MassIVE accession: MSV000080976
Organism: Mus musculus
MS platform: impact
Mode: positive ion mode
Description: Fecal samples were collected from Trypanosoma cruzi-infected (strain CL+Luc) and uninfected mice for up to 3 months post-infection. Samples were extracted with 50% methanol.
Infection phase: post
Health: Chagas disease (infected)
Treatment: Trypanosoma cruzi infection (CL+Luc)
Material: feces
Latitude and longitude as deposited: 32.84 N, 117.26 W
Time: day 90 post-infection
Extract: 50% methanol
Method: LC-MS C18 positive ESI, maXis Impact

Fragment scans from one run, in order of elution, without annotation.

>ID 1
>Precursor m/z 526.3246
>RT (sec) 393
526.3248: 100
524.3709: 2
524.3014: 1
523.3242: 2
507.2694: 1
491.8208: 2
491.3185: 6
490.8154: 17
490.3131: 33
461.2937: 2
259.1436: 1
230.1196: 3
201.1009: 4
181.0844: 2
165.0961: 4
142.0319: 8
137.0990: 1
135.1217: 1
132.0796: 1
131.0759: 9
103.0815: 2
95.0925: 2

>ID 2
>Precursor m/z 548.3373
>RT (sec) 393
548.3376: 100
546.3486: 4
545.3433: 6
513.8288: 2
513.3294: 4
512.8319: 15
512.3264: 29
423.1310: 4
422.1284: 4
421.1243: 16
363.2055: 2
335.1961: 1
259.1408: 3
244.0480: 2
230.1248: 2
201.1010: 2
188.0732: 1
184.0757: 2
151.0799: 3
148.0092: 2
131.0761: 8
103.0806: 1

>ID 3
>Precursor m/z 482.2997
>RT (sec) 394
482.2991: 100
480.3204: 3
480.2775: 3
479.2859: 5
463.2883: 4
446.7880: 8
446.2895: 11
399.2546: 3
398.2819: 4
397.2736: 5
333.2427: 7
308.2964: 5
201.0995: 3
189.1329: 3
165.0962: 3
163.1535: 3
161.1387: 3
151.0797: 3
149.1034: 10
147.1236: 3
131.0761: 4
109.1067: 3

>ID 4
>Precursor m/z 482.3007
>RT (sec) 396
482.3006: 100
480.3390: 3
480.2796: 4
479.2781: 8
464.2841: 4
463.3242: 3
446.7921: 7
446.2915: 8
399.2498: 3
397.2739: 7
333.2453: 12
313.2149: 3
308.2966: 5
189.1312: 3
161.1379: 3
149.1012: 6
135.1230: 4
133.1066: 3
131.0786: 3
121.1077: 4
107.0903: 3
84.0892: 3

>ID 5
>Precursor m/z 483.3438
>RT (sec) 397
483.3452: 100
481.3303: 32
446.2899: 3
441.3402: 1
397.2740: 2
333.2449: 1
201.1718: 1
189.1330: 1
163.1518: 1
149.1036: 1
135.1232: 1

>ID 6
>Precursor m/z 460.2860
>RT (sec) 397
460.2886: 67
423.3251: 9
205.1255: 10
203.1484: 10
191.1112: 21
190.1360: 9
189.1664: 8
189.1324: 56
187.1520: 12
175.1170: 17
165.0970: 10
161.1380: 9
152.0835: 7
151.0814: 89
150.1046: 12
149.1384: 8
149.1020: 100
135.1222: 15
121.1084: 10
109.1069: 9
107.0920: 8
95.0918: 8

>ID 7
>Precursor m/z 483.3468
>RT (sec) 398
483.3462: 100
481.3325: 14
463.2888: 1
446.2938: 1
441.3379: 1
397.2747: 1
333.2470: 1
149.1038: 1

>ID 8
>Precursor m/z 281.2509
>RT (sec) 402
175.1517: 23
163.1550: 15
161.1377: 22
149.1372: 24
147.1206: 24
135.1223: 28
133.1073: 45
123.1227: 27
121.1071: 42
119.0918: 34
109.1075: 52
107.0912: 47
105.0755: 26
97.1068: 23
95.0923: 100
93.0773: 44
91.0601: 23
83.0938: 43
81.0773: 69
79.0620: 24
69.0775: 16
67.0619: 21

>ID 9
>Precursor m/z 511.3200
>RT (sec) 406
511.3194: 100
509.2961: 4
497.3577: 1
483.3295: 1
482.3174: 2
476.3116: 3
475.8121: 6
475.3093: 9
419.2210: 1
411.2618: 1
361.1894: 1
242.2871: 1
230.1201: 2
201.1026: 2
175.1407: 1
172.0814: 1
159.1192: 1
151.0823: 1
131.0756: 4
117.0978: 2
103.0811: 1

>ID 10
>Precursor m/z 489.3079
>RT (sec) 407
489.3068: 100
487.3779: 53
487.2447: 3
486.3645: 9
460.3043: 2
453.7997: 3
453.2962: 9
259.1431: 2
213.1663: 2
175.1395: 3
169.1032: 2
165.0993: 3
159.1216: 3
149.1428: 2
149.1027: 3
147.1243: 2
131.0769: 2
124.1179: 2
123.1232: 2
121.1069: 4
117.0959: 2
87.0521: 2

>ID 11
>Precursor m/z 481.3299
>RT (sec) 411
481.3301: 100
479.3148: 3
375.2007: 1
355.2232: 1
318.2521: 3
317.2493: 11
240.1009: 2
224.0950: 1
203.1479: 1
188.0448: 1
187.0408: 5
185.0815: 1
184.0776: 9
181.0322: 3
165.0963: 1
149.1011: 2
135.1225: 1
133.1062: 1
125.0055: 3
104.1139: 6
95.0916: 1
86.1031: 2

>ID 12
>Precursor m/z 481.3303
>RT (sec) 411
481.3309: 100
479.3187: 2
479.2780: 1
445.2791: 1
355.2195: 1
318.2522: 2
317.2481: 8
315.2326: 1
240.1038: 2
225.1039: 1
224.0957: 3
201.1691: 1
189.1346: 1
187.0416: 3
184.0776: 8
181.0305: 1
165.0949: 1
149.1390: 1
149.1017: 2
125.0057: 3
104.1136: 6
86.1040: 2

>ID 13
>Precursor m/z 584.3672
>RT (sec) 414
584.3669: 100
582.4429: 1
581.4406: 2
581.3512: 1
549.8588: 2
549.3583: 6
548.8593: 20
548.3544: 24
385.2167: 1
317.2091: 1
259.1449: 1
230.1210: 1
214.0499: 1
201.1029: 2
189.1185: 1
181.0857: 1
175.1418: 1
146.0669: 1
132.0811: 1
131.0761: 14
117.0970: 1
103.0819: 2

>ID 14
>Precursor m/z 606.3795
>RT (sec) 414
606.3798: 100
604.3964: 3
603.3977: 6
571.8737: 2
571.3741: 5
570.8708: 15
570.3700: 20
539.2729: 1
399.3264: 1
385.2191: 1
337.2357: 1
317.2134: 1
259.1436: 2
230.1253: 1
217.0368: 1
199.0250: 2
189.1158: 2
175.1429: 1
131.0758: 12
121.1077: 1
117.0969: 2
103.0816: 3

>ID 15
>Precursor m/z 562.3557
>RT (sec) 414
562.3530: 100
560.3623: 2
559.3473: 2
545.3597: 1
527.8457: 1
527.3450: 8
526.8446: 15
526.3438: 30
353.2528: 1
259.1450: 1
230.1224: 1
201.1009: 1
189.1175: 1
175.1381: 1
161.1395: 1
159.1237: 1
146.0665: 1
131.0755: 11
117.0970: 1
109.1072: 1
103.0808: 2
81.0390: 1

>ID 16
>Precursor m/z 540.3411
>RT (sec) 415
540.3394: 100
538.3400: 1
537.3292: 1
511.8401: 1
511.3329: 2
505.3329: 4
504.8320: 10
504.3299: 17
403.2421: 1
389.2570: 1
371.2419: 1
327.1873: 1
313.2041: 1
242.2908: 2
189.1179: 1
175.1382: 1
132.1080: 2
131.0754: 7
117.0975: 2
103.0800: 1
103.0454: 1
86.1050: 1

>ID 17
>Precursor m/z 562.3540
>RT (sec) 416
562.3527: 100
560.3502: 2
559.3607: 2
559.3275: 1
533.8483: 1
533.3572: 1
527.8489: 1
527.3465: 4
526.8434: 8
526.3430: 15
463.2543: 1
403.2286: 1
355.2622: 1
347.1711: 1
255.1629: 1
175.1373: 1
131.0769: 6
121.1066: 1
117.0968: 2
103.0824: 1
99.0866: 1
87.0512: 1

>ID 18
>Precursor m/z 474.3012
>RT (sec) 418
474.3015: 100
471.3383: 1
439.2979: 6
438.7937: 20
438.2916: 36
241.0888: 1
205.1263: 1
203.1477: 2
201.0988: 2
201.0103: 1
189.1340: 3
181.0919: 1
177.0959: 1
165.0948: 5
161.1380: 2
149.1022: 5
147.1221: 2
145.1042: 2
135.1208: 3
133.1088: 2
131.0760: 3
109.1082: 1

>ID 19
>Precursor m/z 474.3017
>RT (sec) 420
474.3013: 100
472.3517: 4
471.3174: 4
439.2877: 5
438.7916: 21
438.2918: 33
230.1210: 5
201.1718: 3
201.0141: 3
189.1319: 4
165.0948: 6
161.1405: 3
159.1217: 4
152.0400: 3
149.1019: 7
139.0299: 3
135.1221: 4
131.0760: 5
121.1063: 4
119.0921: 4
109.1075: 4
95.0937: 3

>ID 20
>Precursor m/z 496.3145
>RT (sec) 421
496.3132: 100
494.3381: 2
494.2946: 1
493.2886: 2
479.3479: 1
467.8139: 2
467.3095: 6
460.8013: 1
460.3045: 1
447.2964: 2
389.2177: 3
331.1716: 2
189.1698: 1
165.0960: 1
155.0164: 4
147.1232: 1
131.0777: 1
121.1071: 1
117.0956: 2
117.0607: 1
116.0776: 2
81.0782: 2

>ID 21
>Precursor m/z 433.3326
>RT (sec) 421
433.3304: 8
416.3260: 8
415.3235: 21
413.3430: 7
357.2807: 7
274.2274: 20
273.2250: 100
256.2180: 20
255.2143: 92
215.1809: 6
173.1372: 10
161.1375: 14
159.1227: 12
149.1021: 8
147.1223: 16
145.1068: 7
135.1217: 6
133.1071: 8
123.0489: 7
113.0659: 6
107.0919: 8
95.0919: 8

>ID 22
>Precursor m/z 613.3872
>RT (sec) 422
613.3871: 100
611.4988: 1
611.4331: 1
611.3793: 1
610.3747: 2
609.3752: 1
578.8796: 2
578.3766: 5
577.8767: 15
577.3761: 21
403.2330: 1
377.2239: 1
327.1838: 1
319.2270: 3
317.2151: 1
313.1570: 1
189.1193: 1
175.1389: 2
131.0752: 11
117.0977: 2
103.0818: 3
89.0680: 1

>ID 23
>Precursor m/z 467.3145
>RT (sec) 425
467.3143: 100
465.3053: 10
464.3066: 1
429.3055: 1
339.2178: 1
318.2550: 3
317.2489: 15
315.2352: 2
194.1297: 1
191.1113: 1
189.1285: 2
161.1362: 1
152.0839: 1
151.0800: 4
149.1015: 5
123.0495: 1
109.1065: 1
107.0909: 1

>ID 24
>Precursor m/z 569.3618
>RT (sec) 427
569.3615: 100
541.3597: 1
540.8611: 1
540.3608: 2
536.3138: 1
535.3089: 1
533.8553: 2
533.3537: 3
477.2683: 1
447.2950: 1
419.2294: 1
361.1851: 1
313.2042: 1
255.1666: 1
233.1774: 1
175.1382: 2
165.0965: 2
142.9436: 1
131.0759: 1
117.0972: 2
103.0458: 1
99.0886: 1

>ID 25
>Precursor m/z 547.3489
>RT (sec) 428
547.3473: 100
545.3667: 2
544.3144: 1
523.3325: 1
518.8449: 2
518.3454: 2
512.3424: 1
511.8378: 2
511.3374: 3
491.2772: 1
487.2790: 1
433.2419: 2
389.2544: 1
375.2018: 1
317.1636: 1
313.2049: 1
184.0765: 1
175.1433: 1
157.1098: 1
131.0749: 1
117.0965: 2
87.0511: 1

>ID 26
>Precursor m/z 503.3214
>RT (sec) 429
503.3220: 100
501.3557: 18
501.2774: 2
500.3792: 7
487.3038: 1
468.3138: 6
467.8119: 22
467.3102: 37
461.2751: 1
459.3195: 1
389.2570: 1
313.2064: 1
259.1421: 1
203.1159: 1
201.1002: 2
194.1124: 1
174.0926: 1
166.0921: 1
149.1016: 1
131.0762: 7
117.0970: 1
95.0938: 2

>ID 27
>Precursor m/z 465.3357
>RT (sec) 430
465.3363: 100
463.3040: 6
427.3543: 2
382.2781: 2
381.2794: 7
318.2510: 2
317.2481: 5
294.3181: 5
205.1294: 3
201.1009: 2
191.1110: 3
189.1329: 2
175.1178: 3
166.1012: 3
165.0966: 9
165.0585: 2
151.0813: 9
150.1062: 2
149.1390: 2
149.1013: 8
147.1203: 3
107.0922: 2

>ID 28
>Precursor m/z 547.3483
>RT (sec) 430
547.3477: 100
545.3684: 3
545.3032: 1
544.3693: 1
544.2949: 1
523.3240: 1
519.3445: 1
518.8551: 1
518.3469: 3
511.8346: 1
511.3357: 4
505.3255: 1
491.2838: 1
487.2841: 1
433.2420: 3
376.2057: 1
375.2043: 2
184.0783: 2
175.1389: 1
131.0752: 1
117.0967: 2
103.0452: 1

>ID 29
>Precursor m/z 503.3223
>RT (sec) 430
503.3223: 93
501.3561: 100
500.3810: 8
468.3155: 10
467.8147: 25
467.3103: 37
230.1234: 2
131.0750: 5
117.0960: 3

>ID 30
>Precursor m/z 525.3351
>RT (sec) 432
525.3345: 100
523.3358: 1
523.2765: 1
506.3108: 1
505.3023: 2
496.8361: 2
496.3298: 3
489.3264: 2
455.3372: 2
447.2601: 2
389.2567: 1
389.2218: 2
383.1905: 1
341.2987: 1
331.1750: 2
184.0788: 18
175.1397: 1
142.9424: 1
117.0967: 2
117.0603: 2
104.1133: 3
86.1049: 1

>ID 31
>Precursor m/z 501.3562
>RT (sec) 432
501.3568: 100
499.3768: 25
498.3636: 4
498.3239: 1
481.3435: 1
467.8109: 9
467.3123: 12
413.3019: 1
327.1852: 1
208.1029: 2
201.1003: 1
166.0908: 1
151.0808: 1
131.0758: 2
87.0501: 1

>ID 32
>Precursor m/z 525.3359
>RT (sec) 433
525.3353: 100
523.3312: 2
522.3252: 2
506.3593: 1
505.3083: 1
496.8342: 2
496.3355: 5
489.3196: 2
455.3361: 2
447.2602: 2
389.2166: 3
341.3072: 2
331.1775: 2
255.1654: 1
223.1216: 1
185.0798: 1
184.0786: 20
175.1387: 2
142.9433: 2
117.0955: 1
117.0605: 1
104.1135: 4

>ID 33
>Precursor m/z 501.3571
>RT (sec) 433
501.3575: 100
499.3787: 30
499.3316: 10
498.3666: 3
498.3362: 2
468.3162: 3
467.8127: 7
467.3124: 9
230.1274: 1
208.0997: 2
196.1027: 1
166.0919: 3
154.0903: 1
151.0852: 1
131.0747: 3

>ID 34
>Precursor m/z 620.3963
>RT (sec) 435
620.3955: 100
617.4380: 2
617.4116: 2
591.8979: 2
591.3884: 1
585.3918: 3
584.8873: 6
584.3848: 11
357.2517: 2
353.1983: 1
347.1751: 1
323.2482: 3
322.2484: 12
321.2437: 57
313.2061: 1
175.1369: 2
131.0761: 7
117.0972: 4
103.0821: 2

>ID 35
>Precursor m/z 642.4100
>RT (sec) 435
642.4084: 100
613.9037: 1
613.4039: 2
607.4041: 1
606.9001: 3
606.3929: 6
470.3773: 2
469.3692: 5
391.2021: 2
375.2466: 2
357.2324: 3
347.2763: 3
346.2760: 13
344.2306: 1
343.2257: 9
322.2463: 2
321.2415: 7
233.1794: 1
175.1386: 2
165.0974: 3
131.0766: 3
117.0970: 4

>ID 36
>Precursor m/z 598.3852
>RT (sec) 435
598.3834: 100
569.3848: 2
563.8816: 1
563.3756: 3
562.8741: 6
562.3749: 9
462.2686: 1
419.2260: 1
371.2426: 1
361.1868: 1
331.2177: 1
303.1486: 1
300.2660: 1
299.2613: 6
283.2644: 1
253.2568: 1
175.1391: 1
149.1375: 1
141.1328: 1
131.0748: 6
117.0977: 2
103.0825: 1

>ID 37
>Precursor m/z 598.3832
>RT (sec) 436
598.3819: 100
595.4059: 1
569.8802: 1
569.3849: 1
563.8679: 1
563.3806: 2
562.8768: 4
562.3707: 6
447.2959: 1
419.2303: 1
389.2508: 1
361.1888: 1
303.1488: 1
300.2648: 1
299.2632: 3
253.2578: 1
233.1818: 1
175.1376: 1
135.1207: 1
131.0767: 3
117.0967: 3
115.0811: 1

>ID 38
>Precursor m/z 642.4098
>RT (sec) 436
642.4095: 100
613.9053: 2
613.4043: 2
607.3979: 1
606.8963: 2
606.3911: 3
565.3167: 1
507.2808: 2
469.3658: 4
449.2393: 1
391.1977: 2
389.2546: 1
346.2758: 5
343.2252: 5
333.1543: 1
321.2432: 5
233.1791: 2
175.1381: 3
157.1112: 1
131.0754: 2
117.0972: 4
103.0461: 2

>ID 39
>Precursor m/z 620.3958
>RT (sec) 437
620.3960: 100
618.3975: 1
591.8939: 1
591.3928: 2
585.3882: 1
584.8886: 2
584.3869: 3
579.3386: 1
389.2548: 1
371.2467: 1
347.1681: 1
322.2488: 2
321.2438: 12
313.1995: 1
289.1255: 1
233.1766: 1
195.0090: 1
175.1391: 3
131.0770: 2
117.0973: 2
115.0819: 1
103.0817: 1

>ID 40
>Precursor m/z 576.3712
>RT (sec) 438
576.3698: 100
573.3539: 1
547.8655: 2
547.3663: 2
541.3725: 1
540.8628: 2
540.3595: 4
491.2846: 1
433.2484: 1
389.2553: 1
375.2041: 1
276.0700: 1
233.1768: 1
205.1101: 1
175.1366: 1
157.1270: 1
131.0759: 3
117.0981: 4
115.0837: 1
108.0939: 1
103.0456: 1
87.0523: 1

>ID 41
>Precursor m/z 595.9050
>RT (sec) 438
593.3527: 51
569.8812: 74
569.3788: 96
563.3745: 27
562.8751: 53
562.3716: 65
535.3135: 48
419.2251: 51
389.2554: 28
361.1903: 46
313.2022: 41
304.1006: 29
303.1471: 28
233.1784: 62
205.1112: 35
175.1380: 61
131.0757: 65
117.0974: 100
115.0829: 39
103.0458: 51
99.0879: 35
87.0506: 28

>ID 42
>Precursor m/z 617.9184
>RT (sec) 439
616.3370: 49
615.3879: 28
614.8981: 19
614.4120: 48
591.8973: 44
591.3942: 57
584.8828: 34
584.3851: 33
521.2982: 32
463.2533: 16
405.2131: 30
389.2577: 14
347.1731: 29
331.2115: 16
322.2679: 13
321.2451: 100
233.1811: 18
175.1386: 32
157.1296: 13
131.0776: 24
117.0969: 59
103.0458: 36

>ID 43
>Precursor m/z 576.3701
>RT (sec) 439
576.3693: 100
573.3516: 1
548.3657: 1
547.8597: 1
547.3655: 3
540.8594: 2
540.3602: 3
505.3356: 1
491.2824: 2
433.2389: 2
375.2014: 2
371.2447: 1
317.1624: 1
313.2001: 1
276.0691: 2
175.1387: 2
157.1326: 1
157.1079: 1
131.0783: 1
117.0978: 2
103.0443: 1
87.0509: 1

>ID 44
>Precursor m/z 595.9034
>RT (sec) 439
593.3646: 60
592.3930: 27
569.8812: 85
569.3769: 69
562.8768: 34
562.3710: 74
536.3198: 31
535.3099: 62
477.2729: 62
419.2269: 60
361.1867: 60
331.2115: 41
313.1999: 32
175.1372: 85
175.0577: 31
157.1266: 35
157.1102: 37
131.0770: 47
117.0967: 100
115.0824: 31
103.0456: 75
87.0517: 31

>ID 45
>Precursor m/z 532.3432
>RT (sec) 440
532.3433: 100
530.3610: 2
529.3397: 1
497.8306: 1
497.3358: 10
496.8360: 26
496.3320: 50
447.3006: 2
389.2506: 2
371.2423: 2
233.1811: 1
230.1255: 2
175.1402: 1
142.9455: 1
131.0767: 6
117.0979: 3

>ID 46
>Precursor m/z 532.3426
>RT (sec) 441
532.3434: 100
530.3732: 2
505.3482: 1
497.8387: 2
497.3381: 9
496.8346: 21
496.3313: 41
461.2710: 2
447.3031: 2
403.2253: 1
331.2190: 1
327.1771: 2
189.1190: 1
131.0753: 7
117.0979: 1

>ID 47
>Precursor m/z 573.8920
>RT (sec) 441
572.3322: 19
571.4062: 15
549.3221: 18
547.8669: 18
547.3676: 51
540.8539: 19
540.3527: 22
491.2884: 18
433.2439: 46
389.2561: 22
375.2038: 27
277.0793: 19
276.0691: 100
259.1387: 14
258.0565: 13
226.0864: 23
175.1365: 40
133.0664: 16
131.0745: 16
117.0975: 31
115.0818: 13
103.0449: 22

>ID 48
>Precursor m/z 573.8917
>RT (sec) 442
571.3895: 19
570.3879: 21
549.3252: 38
547.8656: 26
547.3673: 67
540.8611: 23
540.3608: 51
513.3358: 17
491.2822: 27
433.2451: 34
389.2503: 24
375.2035: 35
317.1644: 36
313.2061: 18
276.0681: 100
226.0882: 29
175.1358: 26
133.0647: 24
131.0737: 18
117.0970: 100
108.0944: 17
103.0446: 30

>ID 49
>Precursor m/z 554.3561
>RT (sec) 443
554.3556: 100
551.6285: 1
526.3542: 2
525.8606: 4
525.3542: 3
519.3524: 1
518.8596: 1
518.3417: 2
505.2798: 1
447.2602: 1
389.2134: 2
371.2433: 1
331.1752: 2
313.2039: 1
255.1588: 1
175.1355: 3
157.1265: 1
131.0761: 1
117.0970: 4
99.0855: 1
87.0517: 1
81.0391: 1

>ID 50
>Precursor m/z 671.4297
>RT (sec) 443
671.4271: 100
668.3880: 2
667.4197: 2
636.4151: 5
635.9213: 14
635.4179: 17
403.2390: 2
374.1067: 2
327.1842: 1
319.1830: 1
279.2349: 2
277.2195: 2
230.1223: 3
222.1422: 2
193.1178: 2
189.1199: 4
149.0866: 1
133.0929: 2
131.0759: 17
117.1007: 2
103.0835: 1
89.0677: 1

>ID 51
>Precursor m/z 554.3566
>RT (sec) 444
554.3560: 100
526.3609: 1
525.8521: 3
525.3501: 3
519.8495: 1
518.8450: 2
518.3463: 2
505.3354: 1
505.2967: 1
487.3268: 1
447.2583: 1
429.2863: 1
389.2526: 1
389.2190: 1
371.2441: 1
331.1709: 2
313.2001: 1
175.1382: 1
131.0746: 1
117.0963: 2
117.0624: 1
99.0868: 1

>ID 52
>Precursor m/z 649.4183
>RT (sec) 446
649.4161: 100
647.4521: 3
646.4781: 2
646.3770: 2
620.4085: 3
614.9081: 1
614.4129: 5
613.9096: 10
613.4061: 14
201.1081: 1
175.1390: 4
131.0760: 19
117.0973: 3
103.0822: 2
99.0905: 2

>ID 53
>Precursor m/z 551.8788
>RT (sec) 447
550.3297: 27
549.3167: 19
526.3544: 22
525.8539: 42
525.3555: 100
518.3522: 29
506.2933: 17
505.3082: 36
447.2597: 39
389.2175: 50
331.1717: 46
175.1385: 29
117.0973: 40
117.0601: 22

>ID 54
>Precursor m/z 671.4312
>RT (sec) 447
671.4294: 100
669.4164: 1
668.3959: 1
642.9318: 1
642.4277: 3
635.9254: 2
635.4155: 5
623.3605: 1
429.2957: 1
391.1997: 2
333.1549: 1
313.2017: 1
255.1609: 1
186.1304: 1
175.1371: 2
133.0923: 3
131.0762: 4
117.0969: 5
115.0830: 1
108.0920: 2
103.0439: 1
87.0521: 1

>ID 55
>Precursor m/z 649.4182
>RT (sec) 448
649.4174: 100
647.4500: 2
647.3542: 1
646.4808: 2
629.4315: 1
620.9250: 2
614.4108: 2
613.9066: 5
613.4125: 7
389.2604: 2
291.2200: 1
289.1358: 1
259.1449: 1
255.1609: 1
233.1834: 1
186.1294: 1
175.1366: 3
132.0798: 1
131.0760: 5
117.0979: 4
108.0930: 1
103.0814: 1

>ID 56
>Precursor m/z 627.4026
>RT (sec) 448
627.4036: 100
598.9053: 1
598.3943: 3
592.3934: 3
591.8992: 6
591.3896: 10
443.2648: 1
429.2886: 1
419.2310: 1
361.1785: 1
303.1473: 1
233.1799: 1
230.1205: 1
175.1400: 3
133.0929: 1
132.0817: 1
131.0763: 7
117.0974: 2
103.0792: 1
103.0452: 1
99.0856: 1
87.0509: 1

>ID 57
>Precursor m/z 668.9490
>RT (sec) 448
667.3997: 31
666.4468: 20
665.9474: 48
665.4379: 100
642.9226: 33
642.4289: 38
636.4252: 38
635.9204: 31
635.4163: 81
623.3839: 21
447.2942: 23
391.1991: 21
333.1611: 25
235.1206: 20
233.1789: 43
186.1303: 45
175.1400: 81
157.1253: 32
131.0755: 63
117.0961: 77
103.0470: 22
99.0898: 23

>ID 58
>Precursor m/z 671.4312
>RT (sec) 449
671.4297: 100
643.4300: 1
642.9300: 2
642.4247: 2
635.9232: 2
635.4182: 2
565.3221: 1
507.2750: 2
449.2390: 1
447.3017: 1
429.2878: 1
391.1908: 1
371.2450: 1
333.1573: 1
331.2069: 1
313.2040: 2
233.1804: 2
175.1384: 3
131.0757: 2
117.0977: 5
103.0460: 2
87.0528: 1

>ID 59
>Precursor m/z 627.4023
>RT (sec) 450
627.4042: 100
625.4031: 1
598.9034: 2
598.4009: 2
593.3513: 1
592.3851: 1
591.8921: 3
591.3926: 3
535.3031: 1
477.2720: 1
419.2264: 1
361.1852: 1
331.2122: 1
233.1781: 1
175.1389: 3
157.1253: 1
131.0763: 2
117.0984: 3
103.0831: 1
103.0438: 1
99.0879: 1
95.8783: 1

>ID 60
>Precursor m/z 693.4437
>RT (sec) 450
693.4423: 100
691.4681: 2
691.3651: 2
690.4417: 2
667.3867: 2
664.4416: 2
657.9124: 2
657.4012: 2
609.3516: 1
551.2998: 2
523.3198: 1
389.2492: 1
331.2097: 2
291.2227: 2
233.1795: 2
175.1376: 3
157.1295: 1
157.1093: 2
133.0909: 2
131.0764: 2
117.0960: 4
99.0870: 2
